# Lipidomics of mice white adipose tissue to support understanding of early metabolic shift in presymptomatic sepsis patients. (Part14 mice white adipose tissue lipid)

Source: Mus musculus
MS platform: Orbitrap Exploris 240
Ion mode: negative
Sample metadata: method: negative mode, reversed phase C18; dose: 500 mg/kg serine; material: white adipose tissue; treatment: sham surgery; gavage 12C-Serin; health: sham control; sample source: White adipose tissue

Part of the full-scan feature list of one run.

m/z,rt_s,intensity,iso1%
273.827,617,8.3e4,-
821.565,617,8.3e4,-
875.144,617,2.9e5,79
1096.523,617,9.3e4,-
1002.173,617,7.6e4,-
893.155,618,4.2e5,79
882.553,618,8.4e4,-
888.549,618,8.2e4,58
966.565,619,1.8e5,45
207.976,619,1.3e5,-
212.911,619,1.1e5,-
1035.567,619,8.2e4,45
898.578,619,4.8e5,53
960.549,619,2.5e5,59
896.154,619,1.8e5,-
1080.193,619,1.3e5,87
970.192,619,1.0e5,44
805.104,619,9.8e4,49
1199.030,619,8.3e4,80
493.242,620,2.6e5,-
820.562,620,1.9e5,-
847.581,620,1.1e5,-
1090.508,620,8.0e4,53
221.025,621,3.8e5,8
1028.536,621,1.7e5,58
346.018,621,1.2e5,-
607.328,621,7.6e4,51
229.874,621,2.2e5,-
512.166,621,1.6e5,-
616.224,621,1.0e5,-
252.997,621,1.0e5,-
716.523,622,3.3e5,44
761.357,622,2.8e5,-
299.002,622,2.5e5,-
1198.030,622,1.3e5,-
494.244,622,8.8e4,-
800.340,622,8.1e4,62
1142.155,622,7.8e4,68
762.351,623,3.8e5,47
502.138,623,2.5e5,29
751.458,623,2.3e5,50
953.120,623,1.4e5,94
308.908,623,1.4e5,-
1088.157,623,9.0e4,73
221.842,623,5.3e5,-
679.496,623,4.7e5,-
210.950,623,4.6e5,-
261.892,623,3.2e5,-
263.889,623,2.2e5,-
1139.153,623,1.3e5,95
748.329,623,1.0e5,-
804.363,623,9.9e4,65
696.487,623,9.0e4,38
1206.060,623,8.3e4,82
760.354,624,6.2e5,-
271.921,624,1.5e5,-
795.465,624,9.2e4,-
746.486,624,8.4e4,-
794.332,624,1.2e5,53
678.499,624,1.1e5,-
1090.156,624,9.5e4,-
754.320,625,5.0e5,40
747.484,625,3.3e5,49
680.499,625,2.1e5,26
255.822,626,1.8e5,-
773.331,626,1.2e5,54
223.840,626,1.1e5,-
856.606,628,1.9e5,49
946.137,628,7.7e4,66
936.110,628,3.9e5,70
1086.130,628,1.6e5,-
926.080,630,5.5e5,63
1088.126,630,1.4e5,-
916.053,630,1.2e5,82
935.108,630,8.3e4,-
988.046,630,6.2e5,56
986.047,630,4.5e5,73
924.076,630,3.7e5,47
917.185,630,3.4e5,75
903.152,630,3.0e5,63
997.086,630,3.0e5,96
996.086,630,2.9e5,-
922.078,630,2.8e5,-
918.050,630,2.0e5,55
977.157,630,1.9e5,86
978.016,630,1.4e5,67
666.004,630,8.7e4,-
706.821,630,8.0e4,-
1006.124,631,3.0e5,92
932.105,632,1.3e5,-
371.900,632,8.4e4,-
923.080,632,2.1e5,-
1087.127,632,1.7e5,-
933.107,632,1.4e5,88
461.116,632,1.1e5,-
976.020,632,9.7e4,-
524.849,632,7.6e4,-
1067.220,633,1.1e5,-
908.208,634,2.6e5,66
638.833,634,1.3e5,-
1150.122,634,1.3e5,-
789.144,634,9.8e4,-
945.182,634,9.5e4,-
1127.106,634,9.2e4,-
729.177,634,8.6e4,-
1143.085,634,5.4e5,-
817.157,634,3.4e5,-
1131.115,634,2.3e5,-
1085.128,634,1.9e5,-
966.195,634,1.8e5,-
1182.128,634,1.7e5,-
1069.218,634,1.5e5,-
820.156,634,1.2e5,62
1023.202,634,1.1e5,-
1152.121,634,9.5e4,-
310.870,634,8.7e4,-
1164.123,635,3.8e5,-
1071.143,635,2.4e5,-
1177.152,635,1.5e5,93
1104.190,635,1.2e5,-
727.107,635,1.2e5,-
1159.149,635,1.2e5,-
1104.033,635,1.1e5,-
421.226,635,9.1e4,-
259.934,635,8.4e4,-
1094.241,636,6.6e5,-
1052.250,636,6.3e5,-
241.056,636,4.0e5,-
818.158,636,3.0e5,-
203.074,636,2.9e5,-
907.207,636,2.6e5,-
1184.126,636,2.1e5,-
1112.151,636,1.9e5,-
1070.216,636,1.7e5,-
265.148,636,1.0e5,-
456.861,636,9.8e4,-
203.087,636,5.8e5,-
1141.086,636,3.8e5,-
768.545,636,3.1e5,-
225.025,636,2.6e5,-
819.156,636,2.5e5,-
389.094,636,2.4e5,-
1050.251,636,1.7e5,-
201.071,636,1.1e5,-
1166.121,637,5.6e5,64
1069.144,637,1.8e5,94
1072.143,637,1.7e5,64
1138.238,637,1.5e5,-
1164.203,637,1.3e5,103
1145.199,637,9.7e4,107
1053.248,638,5.3e5,65
240.059,638,4.3e5,-
1145.083,638,3.7e5,77
224.027,638,3.2e5,-
1132.122,638,1.6e5,103
1192.155,638,1.4e5,85
1123.177,638,1.4e5,-
1210.167,638,1.3e5,-
1026.146,638,1.2e5,-
1112.224,638,9.8e4,-
377.272,638,9.4e4,-
1051.249,638,6.5e5,-
297.047,638,4.1e5,29
1165.122,638,4.0e5,-
1185.126,638,1.8e5,55
1138.146,638,1.5e5,89
1137.245,638,1.2e5,-
1033.248,638,1.2e5,-
1160.148,638,1.1e5,-
1079.171,638,1.0e5,-
227.495,638,1.0e5,-
1115.059,638,9.3e4,-
1071.214,638,8.9e4,-
897.502,638,8.7e4,-
1093.240,639,6.8e5,-
1140.085,639,3.7e5,-
388.097,639,3.6e5,-
1130.110,639,3.3e5,-
1102.116,639,2.5e5,108
834.526,639,2.1e5,-
1174.152,639,2.0e5,96
1183.128,639,1.7e5,-
1109.179,639,1.5e5,87
1081.172,639,1.1e5,-
1113.148,640,2.4e5,-
1055.246,640,1.9e5,-
1139.231,640,2.0e5,92
1163.203,640,1.4e5,-
896.497,640,1.4e5,-
1137.144,640,1.4e5,-
1068.222,640,1.1e5,-
964.483,640,1.0e5,-
1206.169,640,1.0e5,-
557.816,640,9.6e4,-
593.122,640,8.4e4,-
1142.085,641,6.4e5,-
742.539,641,4.4e5,57
1027.168,641,1.2e5,-
1158.148,641,1.1e5,-
1151.123,641,1.1e5,83
316.075,641,9.7e4,-
227.491,641,8.1e4,-
1144.083,641,5.7e5,-
1129.109,641,3.2e5,-
1112.103,641,2.7e5,-
1208.167,641,1.3e5,75
595.101,641,1.1e5,-
596.101,641,8.4e4,-
305.917,641,8.1e4,-
667.003,645,9.0e4,73
792.553,645,7.9e4,-
893.155,649,1.7e5,76
1138.064,650,1.9e5,74
965.195,650,1.5e5,-
1136.064,650,1.3e5,103
968.193,650,8.3e4,53
1148.092,651,8.9e4,55
750.325,657,1.4e5,-
259.816,658,7.8e4,-
752.322,659,1.2e5,-
822.484,660,7.8e4,-
743.139,661,2.9e5,69
494.106,661,1.5e5,25
821.350,661,1.1e5,-
891.176,661,1.1e5,77
801.127,661,7.8e4,81
777.473,662,4.9e5,49
217.866,662,3.4e5,-
257.819,662,2.0e5,-
799.347,662,1.7e5,66
822.345,662,1.7e5,54
772.503,662,1.6e5,-
774.345,662,1.4e5,-
491.359,662,8.4e4,-
704.515,663,3.6e5,-
299.002,663,2.2e5,-
695.483,663,1.9e5,49
821.481,663,1.7e5,-
796.398,663,1.7e5,50
953.122,663,1.6e5,-
271.921,663,1.4e5,-
1133.132,663,1.3e5,70
1131.132,663,1.1e5,-
346.018,663,1.1e5,-
241.946,663,1.1e5,-
679.497,663,8.3e4,-
1025.162,663,3.0e5,93
722.502,663,2.1e5,52
954.122,663,1.6e5,89
207.976,663,1.1e5,-
252.997,663,9.0e4,-
789.370,664,3.4e5,46
221.025,664,2.9e5,-
830.377,664,1.7e5,67
820.348,664,1.6e5,-
227.894,664,1.1e5,-
421.226,664,9.8e4,-
239.949,664,3.0e5,-
1028.161,664,1.8e5,71
1132.133,664,1.2e5,-
811.529,664,9.8e4,28
221.842,665,5.3e5,-
229.874,665,2.0e5,-
223.839,665,1.2e5,-
872.497,665,1.2e5,47
801.344,665,1.2e5,-
503.140,665,8.1e4,-
231.871,665,7.8e4,-
940.484,665,7.7e4,-
229.920,666,2.9e5,-
231.917,666,2.1e5,-
1071.167,666,2.0e5,101
215.868,666,5.2e5,-
261.892,666,2.9e5,-
225.897,666,2.8e5,-
810.526,666,1.8e5,-
212.911,666,9.3e4,-
255.822,667,2.1e5,-
1139.155,668,1.0e5,84
856.606,668,9.9e4,49
263.889,668,2.1e5,-
308.908,668,1.2e5,-
750.544,668,1.1e5,46
313.968,670,1.3e5,-
774.544,671,1.5e5,54
1198.030,678,1.2e5,-
1027.161,678,2.7e5,-
1199.030,680,9.0e4,89
1196.031,680,7.7e4,100
1072.169,686,7.8e4,72
977.152,691,3.0e5,83
1002.102,692,8.3e4,72
743.139,692,2.9e5,73
303.939,692,2.1e5,-
996.077,693,4.2e5,81
978.017,693,3.8e5,58
976.019,693,2.5e5,79
1010.128,693,1.0e5,75
1006.105,693,9.9e4,86
1001.077,695,7.6e4,-
207.837,696,6.2e5,-
204.974,697,9.6e4,-
738.325,698,7.7e4,41
201.802,704,1.1e5,-
205.840,706,6.0e5,-
341.913,706,8.3e4,-
242.898,707,9.8e4,-
1026.162,714,1.7e5,-
700.528,715,2.8e5,45
1198.030,715,8.4e4,85
1027.161,715,1.8e5,60
844.607,715,8.1e4,-
221.889,717,1.6e5,-
349.944,719,9.3e4,-
750.544,728,2.8e5,49
305.936,728,1.4e5,-
1013.199,732,2.2e5,64
1138.063,733,1.8e5,73
1081.192,733,1.0e5,48
1079.188,733,9.0e4,86
1136.065,733,1.3e5,-
967.194,733,9.0e4,53
966.195,733,8.8e4,-
1127.169,733,8.5e4,90
1012.201,734,2.8e5,-
1092.058,734,1.6e5,74
1103.087,734,1.2e5,71
1090.060,734,1.1e5,-
1128.037,734,8.9e4,79
1028.190,734,8.6e4,82
1011.200,735,2.5e5,-
803.628,735,1.6e5,41
1100.089,735,1.5e5,102
1015.198,735,8.3e4,-
1137.066,735,1.2e5,-
700.310,736,8.8e4,37
228.846,736,8.4e4,-
209.834,737,2.2e5,-
1102.087,737,1.9e5,-
965.195,737,1.1e5,-
1091.061,737,9.6e4,-
339.916,740,8.9e4,-
1196.032,740,7.8e4,85
1025.161,742,2.5e5,98
1198.029,743,1.0e5,76
212.911,746,9.1e4,-
655.496,758,7.6e4,49
726.325,758,3.7e5,42
736.353,758,1.3e5,47
1042.134,758,9.3e4,71
1068.202,758,8.4e4,-
1038.094,759,6.4e5,60
1034.098,759,5.6e5,-
1064.186,759,1.7e5,79
1059.158,759,1.4e5,59
730.320,759,1.4e5,-
1068.132,759,8.2e4,-
1050.121,760,3.5e5,40
1027.160,760,1.3e5,-
1160.054,761,1.0e5,-
726.544,761,1.0e5,65
1069.130,761,9.7e4,-
1067.127,761,9.0e4,-
1037.096,762,6.2e5,-
1055.156,762,6.0e5,-
1035.099,762,5.0e5,-
1058.155,762,2.8e5,-
1041.090,762,1.4e5,-
1070.206,762,7.7e4,-
1049.122,762,5.6e5,-
1162.053,762,1.5e5,59
1026.162,762,1.3e5,-
212.911,762,1.1e5,-
1152.023,762,8.8e4,88
275.824,762,8.4e4,-
550.798,762,7.9e4,-
1007.235,762,7.7e4,-
1161.055,763,9.9e4,-
1141.140,763,7.9e4,-
1052.172,763,7.7e4,-
855.659,764,1.0e5,-
832.606,767,2.8e5,-
1063.064,768,1.4e5,83
833.610,769,1.4e5,-
1060.064,769,1.4e5,-
1072.095,769,7.8e4,-
1062.064,770,1.7e5,-
1061.068,771,1.1e5,-
218.817,772,8.9e4,-
1092.058,772,6.8e5,82
220.814,772,9.9e4,-
1090.060,773,4.6e5,93
1085.170,773,9.3e4,-
1016.197,774,1.0e5,-
219.892,777,1.7e5,-
794.569,781,9.3e4,-
762.369,781,2.6e5,-
446.102,782,8.8e4,-
775.347,782,7.6e4,-
297.869,783,1.3e5,-
